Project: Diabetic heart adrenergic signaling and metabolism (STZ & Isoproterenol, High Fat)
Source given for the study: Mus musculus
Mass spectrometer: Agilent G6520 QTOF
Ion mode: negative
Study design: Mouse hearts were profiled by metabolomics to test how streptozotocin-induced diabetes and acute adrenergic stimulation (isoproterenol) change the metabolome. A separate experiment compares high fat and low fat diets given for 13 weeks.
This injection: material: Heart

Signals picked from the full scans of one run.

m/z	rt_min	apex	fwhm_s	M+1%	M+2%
174.955	30.78	9.0e2	73	-	-
816.573	30.78	7.1e2	74	-	-
480.974	30.80	8.2e2	56	-	-
965.999	30.80	7.5e2	129	-	-
138.942	30.81	6.1e2	15	-	-
635.205	30.85	6.1e2	14	-	-
256.237	30.88	8.8e2	67	-	-
314.903	30.88	7.0e2	18	-	-
380.902	30.88	6.3e2	21	-	-
130.994	30.88	6.0e2	55	-	-
430.975	30.90	8.5e2	36	-	-
156.950	30.90	6.9e2	15	-	-
407.162	30.90	6.7e2	19	-	-
635.207	30.93	7.1e2	24	-	-
197.810	30.93	6.9e2	22	-	-
233.926	30.95	1.2e3	127	-	-
958.238	30.95	1.1e3	7	-	-
647.465	30.96	9.9e2	17	-	-
234.924	30.96	9.5e2	31	-	-
700.500	30.96	8.1e2	27	-	-
259.921	30.98	1.2e3	22	-	-
120.036	30.98	7.9e2	20	-	-
480.968	30.98	6.3e2	11	-	-
442.138	31.00	8.9e2	26	-	-
335.905	31.00	7.1e2	36	-	-
440.866	31.00	5.6e2	15	-	-
293.180	31.01	9.1e2	19	-	-
311.171	31.01	7.0e2	6	-	-
171.138	31.01	6.5e2	20	-	-
280.901	31.03	7.1e2	14	-	-
316.879	31.05	9.2e2	11	-	-
389.310	31.05	6.5e2	29	-	-
196.906	31.06	1.2e3	21	-	-
487.281	31.06	6.5e2	15	-	-
174.958	31.08	7.3e2	16	-	-
330.971	31.08	6.2e2	10	-	-
235.000	31.08	5.7e2	18	-	-
281.249	31.11	6.4e2	29	-	-
316.882	31.13	1.1e3	154	-	-
311.169	31.13	6.4e2	13	-	-
380.974	31.15	7.8e2	40	-	-
280.905	31.15	6.7e2	35	-	-
314.908	31.15	6.3e2	9	-	-
358.883	31.15	5.9e2	37	-	-
193.056	31.16	6.5e2	8	-	-
230.989	31.18	5.8e2	8	-	-
292.889	31.20	6.9e2	28	-	-
302.928	31.20	6.0e2	30	-	-
285.099	31.21	1.1e3	24	-	-
214.914	31.21	7.9e2	25	-	-
337.899	31.21	7.3e2	17	-	-
241.220	31.21	6.3e2	8	-	-
288.909	31.26	1.2e3	22	-	-
116.073	31.28	5.7e2	14	-	-
332.272	31.30	9.6e2	39	-	-
275.108	31.33	1.3e3	185	-	-
330.919	31.33	1.1e3	46	-	-
599.236	31.33	7.6e2	25	-	-
274.882	31.33	7.0e2	35	-	-
241.216	31.33	6.9e2	39	-	-
693.975	31.33	6.3e2	29	-	-
329.289	31.33	6.3e2	55	-	-
700.501	31.35	8.1e2	29	-	-
156.951	31.35	6.7e2	37	-	-
276.932	31.35	6.3e2	29	-	-
259.922	31.36	1.1e3	98	-	-
284.270	31.38	7.1e2	21	-	-
174.952	31.38	7.1e2	8	-	-
816.577	31.38	5.9e2	54	-	-
647.470	31.40	9.4e2	17	-	-
991.952	31.40	8.5e2	14	-	-
155.948	31.40	7.1e2	66	-	-
396.864	31.40	6.5e2	37	-	-
315.889	31.40	5.8e2	7	-	-
202.054	31.40	5.6e2	15	-	-
480.969	31.40	5.6e2	23	-	-
465.131	31.41	1.1e3	15	-	-
173.958	31.41	8.4e2	37	-	-
292.893	31.41	6.3e2	10	-	-
177.044	31.44	7.0e2	4	-	-
141.015	31.46	6.6e2	18	-	-
120.037	31.46	5.9e2	13	-	-
174.058	31.48	9.7e2	41	-	-
174.956	31.48	7.6e2	26	-	-
293.181	31.48	5.9e2	25	-	-
209.067	31.49	6.7e2	28	-	-
318.149	31.49	6.2e2	20	-	-
263.009	31.51	1.1e3	17	-	-
171.139	31.51	6.1e2	7	-	-
138.941	31.51	6.0e2	38	-	-
330.981	31.53	7.0e2	12	-	-
195.810	31.53	5.7e2	28	-	-
647.465	31.54	1.2e3	137	-	-
257.927	31.56	1.1e3	9	-	-
234.924	31.56	9.3e2	43	-	-
318.881	31.56	8.2e2	37	-	-
249.034	31.56	6.1e2	15	-	-
635.214	31.56	6.0e2	10	-	-
180.992	31.58	6.3e2	20	-	-
325.026	31.59	9.7e2	69	-	-
599.234	31.59	7.6e2	21	-	-
273.884	31.59	7.2e2	86	-	-
380.976	31.59	6.6e2	12	-	-
465.129	31.61	1.1e3	38	-	-
314.906	31.61	6.6e2	14	-	-
330.923	31.63	9.7e2	6	-	-
330.974	31.63	6.4e2	15	-	-
202.056	31.64	6.3e2	14	-	-
284.268	31.68	8.2e2	30	-	-
293.178	31.68	7.2e2	9	-	-
480.973	31.68	5.7e2	45	-	-
208.071	31.69	1.0e3	41	-	-
991.951	31.69	9.6e2	40	-	-
332.273	31.69	9.2e2	24	-	-
174.062	31.69	6.7e2	11	-	-
285.101	31.71	9.7e2	18	-	-
260.919	31.71	7.9e2	46	-	-
156.949	31.71	5.7e2	43	-	-
430.977	31.73	8.6e2	50	-	-
157.123	31.73	7.7e2	33	-	-
1010.004	31.73	6.6e2	89	-	-
241.219	31.73	6.6e2	9	-	-
180.994	31.73	5.8e2	12	-	-
302.931	31.74	6.2e2	39	-	-
1122.020	31.76	8.8e2	26	-	-
230.917	31.76	6.5e2	13	-	-
302.927	31.76	6.3e2	14	-	-
135.895	31.76	5.7e2	29	-	-
314.906	31.78	5.8e2	8	-	-
711.941	31.79	9.3e2	173	-	-
193.057	31.79	7.1e2	17	-	-
242.962	31.79	6.3e2	7	-	-
443.133	31.83	9.8e2	112	-	-
724.501	31.84	9.4e2	194	-	-
102.977	31.84	8.1e2	34	-	-
120.036	31.84	8.1e2	15	-	-
367.243	31.84	7.0e2	98	-	-
235.002	31.84	6.0e2	10	-	-
227.202	31.86	8.5e2	71	-	-
380.978	31.89	7.4e2	23	-	-
984.994	31.89	6.0e2	28	-	-
265.150	31.91	1.0e3	21	-	-
177.043	31.91	9.5e2	43	-	-
442.135	31.91	8.3e2	45	-	-
599.229	31.91	6.7e2	14	-	-
265.028	31.91	5.9e2	10	-	-
599.238	31.93	9.2e2	21	-	-
192.071	31.93	6.3e2	32	-	-
197.808	31.96	7.9e2	86	-	-
241.218	31.96	5.7e2	10	-	-
263.006	31.99	1.2e3	44	-	-
1159.991	32.01	1.1e3	253	-	-
288.911	32.03	9.2e2	26	-	-
171.138	32.03	7.4e2	49	-	-
325.029	32.04	9.2e2	18	-	-
442.139	32.04	6.1e2	5	-	-
256.239	32.04	5.7e2	4	-	-
635.209	32.06	7.2e2	40	-	-
98.953	32.06	6.1e2	74	-	-
234.999	32.06	6.1e2	19	-	-
407.157	32.06	5.8e2	103	-	-
785.624	32.07	7.5e2	124	42	-
284.268	32.07	7.3e2	13	-	-
276.933	32.07	5.9e2	9	-	-
174.955	32.09	8.4e2	54	-	-
316.880	32.12	1.0e3	8	-	-
311.912	32.12	5.9e2	35	-	-
332.273	32.14	7.2e2	16	-	-
274.882	32.16	6.2e2	58	-	-
152.940	32.16	5.7e2	33	-	-
318.883	32.17	7.8e2	40	-	-
691.977	32.17	7.6e2	51	-	-
330.977	32.17	6.9e2	10	-	-
828.647	32.17	5.6e2	28	-	-
314.911	32.19	5.6e2	8	-	-
311.167	32.21	5.7e2	9	-	-
392.292	32.22	9.2e2	72	-	-
938.994	32.26	9.9e2	15	-	-
869.611	32.26	7.1e2	150	-	-
345.086	32.26	6.8e2	7	-	-
193.058	32.26	5.9e2	8	-	-
332.268	32.29	8.8e2	13	-	-
256.237	32.29	7.4e2	61	-	-
599.229	32.29	6.8e2	25	-	-
293.179	32.31	6.2e2	22	-	-
332.909	32.31	5.6e2	5	-	-
208.074	32.34	9.5e2	13	-	-
271.101	32.36	1.1e3	97	-	-
120.038	32.36	7.5e2	28	-	-
635.216	32.36	7.3e2	7	-	-
280.909	32.36	5.9e2	7	-	-
314.907	32.37	6.8e2	4	-	-
396.861	32.39	7.0e2	34	-	-
138.941	32.39	6.0e2	75	-	-
156.948	32.39	6.0e2	15	-	-
465.137	32.41	9.7e2	12	-	-
130.994	32.41	6.4e2	15	-	-
263.010	32.42	1.0e3	9	-	-
271.098	32.42	8.2e2	15	-	-
318.885	32.42	6.8e2	8	-	-
325.025	32.44	9.7e2	14	-	-
289.063	32.46	1.1e3	8	-	-
280.904	32.46	6.9e2	9	-	-
380.893	32.46	6.1e2	9	-	-
635.207	32.47	8.0e2	34	-	-
367.244	32.47	7.7e2	57	-	-
693.973	32.47	6.9e2	75	-	-
173.957	32.47	6.5e2	8	-	-
325.186	32.47	6.0e2	20	-	-
235.002	32.49	5.7e2	7	-	-
311.169	32.51	7.0e2	36	-	-
329.289	32.51	6.5e2	42	-	-
155.948	32.51	6.0e2	30	-	-
242.963	32.51	6.0e2	9	-	-
389.310	32.51	5.8e2	21	-	-
293.179	32.51	5.6e2	37	-	-
275.110	32.52	9.0e2	17	-	-
314.906	32.52	5.8e2	14	-	-
273.887	32.52	5.7e2	6	-	-
188.940	32.54	8.4e2	146	-	-
249.036	32.54	8.2e2	15	-	-
345.088	32.54	6.6e2	22	-	-
318.882	32.56	6.5e2	13	-	-
214.914	32.57	7.5e2	81	-	-
636.209	32.59	6.5e2	9	-	-
234.923	32.62	8.1e2	23	-	-
156.951	32.64	5.9e2	8	-	-
195.813	32.64	5.7e2	30	-	-
263.007	32.69	9.5e2	21	-	-
249.038	32.69	6.8e2	14	-	-
230.917	32.69	6.5e2	13	-	-
443.133	32.70	1.2e3	81	-	-
174.060	32.70	9.3e2	93	-	-
188.938	32.72	7.5e2	15	-	-
392.288	32.72	7.3e2	18	-	-
430.976	32.72	7.1e2	59	-	-
157.121	32.75	7.2e2	20	-	-
335.903	32.75	5.7e2	15	-	-
285.099	32.77	1.2e3	65	-	-
828.648	32.77	7.2e2	18	-	-
292.887	32.77	6.2e2	11	-	-
230.988	32.79	8.0e2	15	-	-
202.055	32.80	6.5e2	77	-	-
265.149	32.82	1.1e3	66	-	-
302.927	32.82	6.4e2	29	-	-
232.999	32.84	1.2e3	4	-	-
332.271	32.84	8.4e2	36	-	-
325.182	32.84	6.2e2	16	-	-
275.106	32.85	1.0e3	22	-	-
693.972	32.87	6.7e2	103	-	-
316.880	32.89	9.5e2	25	-	-
465.130	32.90	9.9e2	45	-	-
442.136	32.90	9.8e2	93	-	-
260.919	32.90	7.0e2	32	-	-
981.292	32.90	6.4e2	10	-	-
288.910	32.92	9.6e2	67	-	-
259.923	32.94	1.1e3	12	-	-
785.626	32.94	7.9e2	66	72	-
241.218	32.94	5.9e2	53	-	-
396.861	32.95	5.7e2	13	-	-
1010.003	32.97	8.2e2	54	-	-
332.917	32.97	6.9e2	25	-	-
325.184	32.97	6.8e2	31	-	-
599.232	32.99	8.7e2	7	-	-
329.287	32.99	6.1e2	9	-	-
635.211	33.00	8.4e2	23	-	-
249.037	33.00	7.7e2	5	-	-
613.904	33.00	5.6e2	21	-	-
141.016	33.02	7.5e2	84	-	-
177.043	33.04	1.0e3	47	-	-
367.240	33.04	6.4e2	11	-	-
130.994	33.05	7.4e2	18	-	-
227.202	33.07	8.0e2	23	-	-
345.089	33.07	7.0e2	14	-	-
289.065	33.10	1.1e3	6	-	-
234.924	33.10	8.0e2	30	-	-
325.029	33.12	1.1e3	62	-	-
188.941	33.12	9.6e2	21	-	-
281.249	33.12	7.0e2	58	-	-
249.039	33.12	5.9e2	6	-	-
120.039	33.14	7.5e2	55	-	-
314.905	33.15	6.5e2	33	-	-
392.292	33.17	8.3e2	28	-	-
430.978	33.20	6.6e2	32	-	-
991.953	33.22	9.2e2	115	-	-
367.247	33.22	5.7e2	6	-	-
197.806	33.24	8.5e2	8	-	-
256.237	33.24	7.5e2	7	-	-
744.954	33.24	6.2e2	43	-	-
280.905	33.24	6.1e2	10	-	-
285.097	33.27	1.2e3	8	26	-
284.269	33.27	6.9e2	62	-	-
265.030	33.29	6.6e2	10	-	-
152.940	33.29	6.0e2	26	-	-
290.061	33.29	5.6e2	17	-	-
380.976	33.30	8.6e2	97	-	-
146.030	33.30	8.5e2	15	-	-
233.925	33.30	8.3e2	22	-	-
155.947	33.32	6.2e2	23	-	-
157.123	33.33	6.6e2	29	-	-
174.956	33.35	8.4e2	20	-	-
188.938	33.35	7.0e2	9	-	-
173.958	33.37	6.6e2	21	-	-
271.100	33.38	1.1e3	25	-	-
263.007	33.38	8.5e2	22	-	-
603.959	33.38	8.2e2	15	-	-
193.057	33.38	6.2e2	9	-	-
202.055	33.38	6.1e2	12	-	-
330.920	33.40	9.5e2	139	-	-
1122.026	33.40	8.3e2	9	-	-
332.914	33.40	6.2e2	7	-	-
318.885	33.40	5.7e2	14	-	-
392.292	33.42	1.1e3	39	-	-
138.940	33.42	6.2e2	37	-	-
325.187	33.43	7.6e2	16	-	-
280.983	33.45	6.2e2	12	-	-
281.250	33.48	6.2e2	47	-	-
135.896	33.50	8.2e2	39	-	-
389.308	33.50	5.9e2	77	-	-
227.202	33.52	9.4e2	26	-	-
700.508	33.52	7.6e2	7	-	-
711.941	33.53	9.2e2	63	-	-
174.957	33.55	6.7e2	9	-	-
313.910	33.55	5.8e2	19	-	-
330.979	33.58	7.9e2	14	-	-
177.041	33.60	9.7e2	43	-	-
234.999	33.60	6.4e2	10	-	-
465.131	33.62	1.1e3	21	-	-
635.214	33.62	9.3e2	23	-	-
98.954	33.62	7.8e2	13	-	-
280.982	33.62	6.2e2	8	-	-
380.901	33.62	5.8e2	23	-	-
260.920	33.63	8.0e2	41	-	-
318.879	33.63	7.1e2	16	-	-
174.953	33.63	6.6e2	10	-	-
871.630	33.65	1.1e3	17	-	-
263.010	33.67	8.2e2	7	-	-
233.925	33.68	7.6e2	28	-	-
330.976	33.68	7.1e2	24	-	-
192.910	33.68	6.4e2	26	-	-
637.211	33.68	6.1e2	41	-	-
155.948	33.68	6.0e2	21	-	-
160.843	33.70	7.1e2	24	-	-
230.988	33.70	6.9e2	34	-	-
284.268	33.72	5.9e2	55	-	-
162.839	33.72	5.8e2	46	-	-
443.138	33.73	8.8e2	9	-	-
249.038	33.73	7.8e2	28	-	-
325.029	33.75	1.0e3	15	-	-
176.983	33.75	7.3e2	49	-	-
230.917	33.75	6.8e2	28	-	-
193.055	33.75	5.7e2	27	-	-
275.108	33.78	1.1e3	65	-	-
613.900	33.78	6.3e2	20	-	-
199.805	33.78	6.0e2	28	-	-
285.099	33.80	1.2e3	47	-	-
691.984	33.80	6.1e2	9	-	-
345.084	33.82	6.3e2	15	-	-
280.906	33.82	5.8e2	11	-	-
465.125	33.83	9.3e2	7	-	-
406.159	33.85	9.7e2	55	-	-
174.062	33.85	6.8e2	13	-	-
744.954	33.85	6.5e2	57	-	-
235.001	33.87	6.3e2	34	-	-
991.946	33.88	1.0e3	6	-	-
263.007	33.88	9.0e2	33	-	-
480.974	33.88	5.9e2	35	-	-
599.233	33.90	9.0e2	53	-	-
318.883	33.93	7.9e2	53	-	-
332.270	33.95	9.6e2	31	-	-
249.037	33.95	7.6e2	14	-	-
288.908	33.95	6.6e2	16	-	-
314.908	33.95	6.5e2	11	-	-
316.881	33.97	1.1e3	85	-	-
325.028	33.97	8.2e2	4	-	-
230.987	33.98	7.4e2	7	-	-
430.977	33.98	6.2e2	12	-	-
214.913	33.98	5.7e2	12	-	-
465.125	34.01	1.1e3	10	-	-
442.138	34.01	9.2e2	37	-	-
256.237	34.01	7.1e2	36	-	-
332.272	34.03	8.9e2	34	-	-
345.085	34.03	6.1e2	13	-	-
259.924	34.05	7.5e2	12	-	-
135.896	34.06	6.5e2	35	-	-
330.976	34.08	7.7e2	5	-	-
288.913	34.08	6.9e2	16	-	-
257.926	34.10	1.2e3	39	-	-
700.501	34.11	8.8e2	166	-	-
265.028	34.11	6.7e2	23	-	-
281.248	34.11	5.9e2	8	-	-
193.054	34.11	5.6e2	19	-	-
249.033	34.13	8.7e2	13	-	-
177.044	34.13	8.3e2	15	-	-
138.941	34.13	6.3e2	27	-	-
116.072	34.13	5.7e2	36	-	-
230.987	34.16	7.1e2	26	-	-
311.169	34.16	5.8e2	32	-	-
227.201	34.18	9.0e2	29	-	-
209.072	34.18	8.3e2	7	-	-
